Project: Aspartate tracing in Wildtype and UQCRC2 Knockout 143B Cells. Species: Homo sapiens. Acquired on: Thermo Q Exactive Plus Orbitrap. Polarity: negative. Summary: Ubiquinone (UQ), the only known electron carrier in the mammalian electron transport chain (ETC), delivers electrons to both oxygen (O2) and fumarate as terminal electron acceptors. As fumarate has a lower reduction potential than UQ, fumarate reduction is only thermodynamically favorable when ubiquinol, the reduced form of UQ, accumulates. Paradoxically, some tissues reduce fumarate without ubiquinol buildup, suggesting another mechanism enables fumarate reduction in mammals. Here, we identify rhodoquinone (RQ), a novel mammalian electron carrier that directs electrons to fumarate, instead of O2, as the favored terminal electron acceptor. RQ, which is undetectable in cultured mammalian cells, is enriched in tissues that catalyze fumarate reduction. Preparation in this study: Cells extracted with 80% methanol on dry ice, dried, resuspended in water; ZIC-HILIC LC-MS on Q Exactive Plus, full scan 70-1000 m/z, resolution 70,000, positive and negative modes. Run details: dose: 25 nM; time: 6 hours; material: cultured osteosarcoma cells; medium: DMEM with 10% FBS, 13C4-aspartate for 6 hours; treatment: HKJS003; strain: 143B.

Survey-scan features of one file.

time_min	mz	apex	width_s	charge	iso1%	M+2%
10.56	121.028	8.5e5	7	-	-	-
10.58	94.979	1.1e6	16	-	-	-
10.58	241.011	3.5e5	15	-	-	-
10.61	174.946	4.2e5	66	-	-	-
10.61	123.901	3.3e5	13	-	-	-
10.61	143.070	3.2e5	23	-	-	-
10.68	94.979	1.1e6	20	-	-	-
10.70	123.044	8.9e5	10	-	-	-
10.70	76.968	4.1e5	60	-	-	-
10.70	143.070	2.9e5	6	-	-	-
10.73	121.028	8.6e5	15	-	-	-
10.73	129.054	2.8e5	22	-	-	-
10.75	78.957	1.7e6	4	-	-	-
10.75	143.106	1.2e6	26	-	-	-
10.75	89.023	3.9e5	7	-	-	-
10.78	130.086	6.7e5	26	-	-	-
10.78	166.053	5.6e5	54	-	-	-
10.78	123.901	3.3e5	6	-	-	-
10.82	78.958	1.6e6	10	-	-	-
10.82	123.044	9.0e5	13	-	-	-
10.82	89.023	3.9e5	6	-	-	-
10.85	611.144	2.8e6	15	1	26	10
10.85	76.968	4.0e5	6	-	-	-
10.85	667.064	2.8e5	16	1	45	52
10.87	305.068	3.1e5	13	2	22	-
10.90	129.091	1.6e6	19	-	-	-
10.97	93.033	3.0e6	130	-	-	-
10.97	78.957	1.4e6	7	-	-	-
10.97	96.959	6.1e5	7	-	-	-
11.02	94.979	1.0e6	9	-	-	-
11.02	261.072	3.6e5	13	1	10	2
11.04	130.086	5.8e5	12	-	-	-
11.04	247.057	5.7e5	13	1	9	2
11.04	229.046	4.2e5	14	1	8	3
11.09	121.028	9.1e5	9	-	-	-
11.09	482.961	6.7e5	19	1	12	6
11.12	89.023	3.6e5	16	-	-	-
11.12	121.039	3.0e5	23	-	-	-
11.14	123.044	9.2e5	6	-	-	-
11.16	106.040	7.8e5	4	-	-	-
11.21	338.988	1.9e6	25	-	-	-
11.21	116.927	1.3e6	42	-	-	-
11.21	121.028	8.4e5	9	-	-	-
11.21	143.070	3.2e5	31	-	-	-
11.24	85.028	3.2e5	6	-	-	-
11.26	96.959	2.7e6	19	-	-	-
11.26	129.018	6.3e5	9	-	-	-
11.29	129.091	1.6e6	12	-	-	-
11.29	143.106	1.2e6	20	-	-	-
11.29	173.008	7.5e5	18	-	-	-
11.29	130.086	6.5e5	18	-	-	-
11.29	129.054	3.0e5	16	-	-	-
11.31	123.044	9.1e5	9	-	-	-
11.33	191.019	6.2e6	45	1	8	1
11.33	129.018	6.1e5	9	1	8	-
11.36	111.007	9.3e5	41	1	7	3
11.36	89.023	4.0e5	6	-	-	-
11.38	123.901	2.7e5	12	-	-	-
11.41	195.032	7.8e5	45	1	3	-
11.46	123.044	8.9e5	12	-	-	-
11.51	121.028	8.4e5	22	-	-	-
11.53	94.979	1.1e6	15	-	-	-
11.53	89.023	3.6e5	10	-	-	-
11.53	121.039	2.8e5	20	-	-	-
11.58	123.044	8.6e5	6	-	-	-
11.60	76.968	4.4e5	16	-	-	-
11.63	166.053	6.4e5	45	-	-	-
11.63	143.070	3.0e5	10	-	-	-
11.63	101.059	2.9e5	51	-	-	-
11.65	94.979	1.0e6	6	-	-	-
11.65	130.086	6.1e5	16	-	-	-
11.65	107.035	2.9e5	7	-	-	-
11.70	117.018	4.3e5	7	-	-	-
11.72	116.927	2.4e6	31	-	-	-
11.72	121.028	8.2e5	4	-	-	-
11.75	143.106	1.1e6	12	-	-	-
11.77	123.044	8.5e5	9	-	-	-
11.77	117.018	5.3e5	7	1	5	-
11.77	101.059	2.8e5	31	-	-	-
11.80	129.091	1.6e6	15	-	-	-
11.80	143.070	3.0e5	15	-	-	-
11.85	121.028	8.6e5	7	-	-	-
11.87	130.086	5.6e5	6	-	-	-
11.94	107.035	3.4e5	7	-	-	-
11.97	96.968	9.8e5	13	-	-	-
11.97	121.028	8.5e5	12	-	-	-
11.97	89.023	3.6e5	19	-	-	-
12.02	123.044	8.9e5	6	-	-	-
12.04	116.070	3.0e5	53	-	-	-
12.06	128.034	5.0e5	10	-	-	-
12.09	166.053	7.2e5	29	-	-	-
12.14	123.044	9.0e5	6	-	-	-
12.16	106.040	5.8e5	6	-	-	-
12.19	143.070	3.2e5	20	-	-	-
12.19	121.039	2.9e5	32	-	-	-
12.19	129.054	2.8e5	20	-	-	-
12.21	121.028	8.4e5	9	-	-	-
12.21	128.034	5.2e5	7	-	-	-
12.23	129.091	1.6e6	22	-	-	-
12.23	94.979	1.1e6	15	-	-	-
12.23	96.968	8.8e5	10	-	-	-
12.33	116.927	3.5e6	54	-	-	-
12.33	78.957	6.8e5	9	-	-	-
12.33	130.086	6.0e5	7	-	-	-
12.33	76.968	4.4e5	9	-	-	-
12.36	96.968	7.8e5	13	-	-	-
12.36	166.053	7.6e5	34	-	-	-
12.36	106.040	5.7e5	13	-	-	-
12.36	143.070	2.9e5	9	-	-	-
12.38	145.097	2.7e5	7	-	-	-
12.41	94.979	1.1e6	7	-	-	-
12.43	123.044	8.9e5	10	-	-	-
12.43	240.870	3.4e5	64	-	-	-
12.43	89.023	3.3e5	4	-	-	-
12.43	143.070	3.1e5	4	-	-	-
12.45	130.086	5.5e5	7	-	-	-
12.48	76.968	4.2e5	6	-	-	-
12.55	76.968	4.1e5	4	-	-	-
12.55	121.039	2.9e5	7	-	-	-
12.58	94.979	1.2e6	7	-	-	-
12.58	143.106	1.2e6	41	-	-	-
12.58	123.044	9.1e5	6	-	-	-
12.58	130.086	6.1e5	7	-	-	-
12.58	145.097	5.2e5	13	1	7	-
12.58	129.054	2.9e5	26	-	-	-
12.60	121.028	9.1e5	20	-	-	-
12.60	89.023	3.6e5	17	-	-	-
12.60	143.070	3.2e5	28	1	9	-
12.65	143.106	1.1e6	9	-	-	-
12.67	130.086	5.8e5	15	-	-	-
12.67	121.039	3.0e5	9	-	-	-
12.67	101.059	2.8e5	38	-	-	-
12.72	123.044	9.4e5	6	-	-	-
12.75	129.091	1.7e6	44	-	-	-
12.77	320.062	2.8e6	15	1	12	3
12.77	302.051	2.2e6	15	1	12	3
12.77	94.979	1.1e6	7	-	-	-
12.77	166.053	7.1e5	10	-	-	-
12.77	240.051	6.6e5	16	1	12	2
12.77	342.044	3.0e5	15	1	12	3
12.79	419.987	6.3e5	11	1	20	5
12.79	96.968	6.3e5	9	-	-	-
12.79	121.039	2.9e5	7	-	-	-
12.82	106.040	9.1e5	9	-	-	-
12.82	107.035	3.6e5	7	-	-	-
12.84	123.044	8.9e5	12	-	-	-
12.84	128.034	6.0e5	52	-	-	-
12.84	91.021	2.7e5	25	-	-	-
12.87	130.086	5.4e5	4	-	-	-
12.89	94.979	1.1e6	6	-	-	-
12.89	89.023	3.5e5	12	-	-	-
12.91	121.039	2.9e5	6	-	-	-
12.94	121.028	8.9e5	7	-	-	-
12.96	76.969	4.2e5	20	-	-	-
12.99	130.086	5.6e5	20	-	-	-
13.01	94.979	1.2e6	7	-	-	-
13.04	143.070	2.9e5	7	-	-	-
13.11	121.028	8.9e5	6	-	-	-
13.11	123.044	8.7e5	6	-	-	-
13.11	121.039	3.1e5	6	1	9	-
13.11	91.021	2.8e5	19	-	-	-
13.13	173.103	8.7e5	23	1	7	-
13.21	128.034	5.1e5	15	-	-	-
13.21	143.070	3.2e5	10	-	-	-
13.23	131.081	2.7e5	10	-	-	-
13.30	129.091	1.6e6	9	-	-	-
13.30	121.028	8.6e5	4	-	-	-
13.30	130.086	5.3e5	6	-	-	-
13.30	76.968	4.0e5	10	-	-	-
13.30	153.066	3.6e5	39	-	-	-
13.30	121.039	2.7e5	15	-	-	-
13.33	143.106	1.1e6	15	-	-	-
13.33	89.023	3.3e5	9	-	-	-
13.33	143.070	3.0e5	6	-	-	-
13.40	121.028	8.5e5	6	-	-	-
13.42	94.979	1.1e6	16	-	-	-
13.42	123.044	9.4e5	15	-	-	-
13.42	96.968	5.4e5	22	-	-	-
13.42	130.086	5.1e5	7	-	-	-
13.42	128.034	4.6e5	6	-	-	-
13.42	121.039	3.1e5	6	-	-	-
13.42	91.021	2.9e5	6	-	-	-
13.45	106.040	1.1e6	13	1	6	-
13.45	76.969	4.0e5	9	-	-	-
13.45	107.035	3.8e5	15	-	-	-
13.47	121.028	8.4e5	7	-	-	-
13.52	129.091	1.6e6	13	-	-	-
13.52	143.106	1.2e6	12	-	-	-
13.52	130.086	4.5e5	6	-	-	-
13.52	76.969	4.0e5	4	-	-	-
13.54	143.070	3.1e5	10	-	-	-
13.54	121.039	2.8e5	6	-	-	-
13.62	123.044	9.6e5	9	-	-	-
13.62	130.086	5.2e5	6	-	-	-
13.62	91.021	2.8e5	12	-	-	-
13.64	121.028	8.6e5	12	-	-	-
13.64	166.053	8.6e5	48	-	-	-
13.69	129.091	1.7e6	15	-	-	-
13.69	96.968	5.1e5	37	-	-	-
13.74	143.070	3.3e5	26	-	-	-
13.74	91.021	2.9e5	19	-	-	-
13.79	143.106	1.2e6	18	-	-	-
13.79	130.086	5.5e5	7	-	-	-
13.79	107.035	5.4e5	10	-	-	-
13.84	129.091	1.6e6	7	-	-	-
13.86	94.979	1.1e6	7	-	-	-
13.88	129.054	3.0e5	18	-	-	-
13.91	106.040	1.6e6	20	-	-	-
13.91	89.023	3.9e5	15	-	-	-
13.91	132.055	3.4e5	16	-	-	-
13.91	145.051	2.9e5	6	-	-	-
13.91	83.024	2.8e5	9	-	-	-
13.93	123.044	9.4e5	6	-	-	-
13.93	121.039	3.6e5	22	-	-	-
13.98	130.086	5.8e5	9	-	-	-
14.01	94.979	1.1e6	12	-	-	-
14.01	89.023	3.8e5	12	-	-	-
14.03	121.028	9.0e5	9	-	-	-
14.03	76.968	4.1e5	29	-	-	-
14.08	116.927	4.5e6	105	-	-	-
14.08	129.091	1.7e6	15	-	-	-
14.08	123.044	9.3e5	9	-	-	-
14.08	130.086	6.1e5	9	-	-	-
14.08	128.034	5.2e5	45	-	-	-
14.10	121.039	3.3e5	13	-	-	-
14.13	166.053	8.7e5	32	-	-	-
14.15	143.070	3.3e5	22	-	-	-
14.27	129.091	1.6e6	6	-	-	-
14.27	121.028	8.6e5	4	-	-	-
14.30	89.023	3.4e5	9	-	-	-
14.32	121.039	3.1e5	9	1	8	-
14.35	129.054	2.9e5	15	-	-	-
14.37	143.106	1.2e6	15	-	-	-
14.40	76.969	3.9e5	51	-	-	-
14.44	94.979	1.1e6	9	-	-	-
14.44	123.044	9.4e5	6	-	-	-
14.44	121.028	9.3e5	6	-	-	-
14.44	121.039	3.3e5	7	-	-	-
14.47	128.034	4.5e5	7	-	-	-
14.47	89.023	3.9e5	10	-	-	-
14.47	91.021	2.8e5	9	-	-	-
14.49	93.033	2.8e6	92	-	-	-
14.49	129.091	1.8e6	28	-	-	-
14.49	143.106	1.2e6	18	-	-	-
14.49	166.053	8.5e5	9	-	-	-
14.52	130.086	5.2e5	7	-	-	-
14.61	121.028	9.1e5	6	-	-	-
14.61	107.035	5.6e5	18	1	4	-
14.61	109.039	4.5e5	23	-	-	-
14.61	89.023	3.7e5	9	-	-	-
14.64	94.979	1.1e6	15	-	-	-
14.64	129.054	3.1e5	20	-	-	-
14.66	121.039	3.6e5	15	-	-	-
14.69	106.040	1.6e6	16	-	-	-
14.69	132.055	3.8e5	19	1	8	-
14.69	83.024	3.6e5	10	-	-	-
14.74	101.059	3.3e5	143	-	-	-
14.74	143.070	3.1e5	7	-	-	-
14.76	143.106	1.1e6	6	-	-	-
14.76	123.044	9.6e5	12	-	-	-
14.83	143.070	3.1e5	9	-	-	-
14.86	129.091	1.7e6	16	-	-	-
14.86	143.106	1.2e6	19	-	-	-
14.86	106.040	1.1e6	6	-	-	-
14.86	89.023	3.7e5	9	-	-	-
14.86	91.021	2.9e5	9	-	-	-
14.88	121.039	3.3e5	9	1	7	-
14.96	94.979	1.1e6	18	-	-	-
14.98	121.028	7.9e5	6	-	-	-
15.00	121.039	3.1e5	7	-	-	-
15.08	117.927	6.0e5	201	-	-	-
15.08	136.890	3.6e5	28	-	-	-
15.13	106.040	7.5e5	10	-	-	-
15.15	123.044	9.3e5	9	-	-	-
15.15	89.023	3.3e5	7	-	-	-
15.17	129.091	1.6e6	9	-	-	-
15.17	143.106	1.1e6	7	-	-	-
15.17	94.979	1.0e6	4	-	-	-
15.17	78.958	3.1e5	16	-	-	-
15.27	106.040	9.4e5	7	-	-	-
15.30	128.034	4.8e5	12	-	-	-
15.32	117.927	6.5e5	20	-	-	-
15.32	121.039	3.1e5	16	-	-	-
15.32	143.070	3.0e5	13	-	-	-
15.37	129.091	1.5e6	13	-	-	-
15.37	123.044	9.1e5	15	-	-	-
15.37	129.054	3.0e5	13	-	-	-
15.39	143.106	1.1e6	15	-	-	-
15.39	130.086	4.5e5	6	-	-	-
15.42	143.070	3.1e5	6	-	-	-
15.44	106.040	1.0e6	4	1	7	-
15.44	107.035	3.3e5	25	-	-	-
15.47	76.968	3.8e5	9	-	-	-
15.51	123.044	8.7e5	7	-	-	-
15.51	89.023	3.2e5	4	-	-	-
15.51	78.958	2.9e5	15	-	-	-
15.54	129.091	1.7e6	7	-	-	-
15.54	143.106	1.1e6	13	-	-	-
15.54	94.979	1.0e6	6	-	-	-
15.54	121.028	8.8e5	15	-	-	-
15.54	166.053	8.5e5	60	-	-	-
15.54	130.086	4.8e5	7	-	-	-
15.54	143.070	3.2e5	10	-	-	-
15.56	136.890	2.8e5	48	-	-	-
15.59	117.927	6.6e5	12	-	-	-
15.59	89.023	3.5e5	7	-	-	-
15.64	128.034	4.3e5	6	-	-	-
15.68	94.979	1.1e6	13	-	-	-
15.68	121.028	8.0e5	6	-	-	-
15.68	143.070	3.1e5	12	-	-	-
15.68	129.054	2.9e5	16	-	-	-
15.73	93.033	2.7e6	39	-	-	-
15.73	166.053	8.7e5	28	-	-	-
15.76	128.034	4.5e5	6	-	-	-
15.83	106.040	7.8e5	12	-	-	-
15.83	89.023	3.4e5	16	-	-	-
15.83	121.039	3.0e5	20	-	-	-
15.83	91.021	2.8e5	4	-	-	-
15.86	143.070	3.0e5	6	1	11	-
15.88	94.979	1.0e6	6	-	-	-
15.88	114.933	3.2e5	66	-	-	-
15.90	76.968	3.8e5	18	-	-	-
15.90	94.992	3.1e5	26	-	-	-
15.93	129.091	1.7e6	26	-	-	-
15.93	143.106	1.1e6	13	-	-	-
15.93	123.044	9.9e5	15	-	-	-
15.93	121.028	8.2e5	13	-	-	-
15.93	128.034	4.5e5	12	-	-	-
15.93	129.054	2.8e5	16	1	9	-
15.95	109.039	3.3e5	19	-	-	-
16.00	116.927	6.1e6	98	-	-	-
16.00	94.979	1.0e6	7	-	-	-
16.00	130.086	4.6e5	13	-	-	-
16.00	121.039	3.2e5	10	-	-	-
16.00	94.991	3.0e5	6	-	-	-
16.00	78.958	2.7e5	7	-	-	-
16.03	107.035	3.8e5	13	-	-	-
16.03	143.070	2.9e5	6	-	-	-
16.03	101.059	2.7e5	45	-	-	-
16.10	78.958	2.7e5	12	-	-	-
16.17	94.979	1.0e6	20	-	-	-
16.17	166.053	8.4e5	10	-	-	-
16.22	121.028	8.9e5	10	-	-	-
16.24	128.034	4.7e5	7	-	-	-
16.27	106.040	1.1e6	10	-	-	-
16.27	123.044	9.1e5	7	-	-	-
16.27	107.035	4.1e5	10	-	-	-
16.34	94.992	3.4e5	25	-	-	-
16.37	123.044	9.8e5	10	-	-	-
16.44	106.040	1.4e6	4	-	-	-
